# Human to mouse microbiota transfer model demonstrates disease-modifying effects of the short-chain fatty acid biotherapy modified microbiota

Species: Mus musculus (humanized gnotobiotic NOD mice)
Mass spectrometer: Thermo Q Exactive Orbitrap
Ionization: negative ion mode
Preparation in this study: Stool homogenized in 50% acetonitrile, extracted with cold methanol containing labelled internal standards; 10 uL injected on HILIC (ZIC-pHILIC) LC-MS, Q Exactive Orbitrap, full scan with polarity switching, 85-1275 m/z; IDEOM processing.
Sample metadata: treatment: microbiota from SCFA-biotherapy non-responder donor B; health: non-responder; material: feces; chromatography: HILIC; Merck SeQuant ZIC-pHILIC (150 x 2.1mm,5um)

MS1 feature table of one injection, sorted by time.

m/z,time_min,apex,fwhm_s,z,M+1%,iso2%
376.188,4.23,1.6e6,6,-,-,-
486.260,4.23,1.5e6,11,-,-,-
377.232,4.25,2.0e6,9,-,-,-
374.173,4.25,1.3e6,6,-,-,-
325.202,4.26,2.7e6,23,-,-,-
549.287,4.26,2.2e6,5,-,-,-
235.170,4.26,2.0e6,18,-,-,-
449.326,4.28,2.1e6,22,-,-,-
322.274,4.28,1.8e6,7,-,-,-
583.290,4.29,2.9e6,14,-,-,-
486.224,4.31,2.2e6,7,-,-,-
359.280,4.32,2.8e6,9,-,-,-
171.139,4.32,2.5e6,25,-,-,-
277.173,4.32,2.3e6,5,-,-,-
219.175,4.32,2.0e6,18,-,-,-
456.261,4.34,2.6e6,33,-,-,-
599.320,4.35,2.1e6,11,-,-,-
520.330,4.37,1.7e6,6,-,-,-
255.160,4.38,2.7e6,37,-,-,-
186.081,4.38,2.7e6,13,-,-,-
324.218,4.38,2.2e6,25,-,-,-
340.187,4.38,1.7e6,8,-,-,-
511.327,4.40,2.1e6,32,-,-,-
270.252,4.40,1.5e6,5,-,-,-
549.287,4.41,1.7e6,10,-,-,-
436.283,4.43,2.6e6,30,-,-,-
553.320,4.43,2.0e6,17,-,-,-
275.201,4.43,1.8e6,4,-,-,-
557.329,4.43,1.7e6,13,-,-,-
316.636,4.44,2.5e6,14,-,-,-
275.149,4.44,2.2e6,8,-,-,-
911.499,4.44,1.8e6,15,-,-,-
343.229,4.44,1.5e6,5,-,-,-
199.134,4.46,2.4e6,39,-,-,-
440.266,4.47,2.8e6,30,-,-,-
272.093,4.47,2.3e6,11,-,-,-
359.280,4.47,2.1e6,12,-,-,-
369.226,4.47,1.4e6,4,-,-,-
187.590,4.49,1.9e6,12,-,-,-
94.980,4.49,1.8e6,20,-,-,-
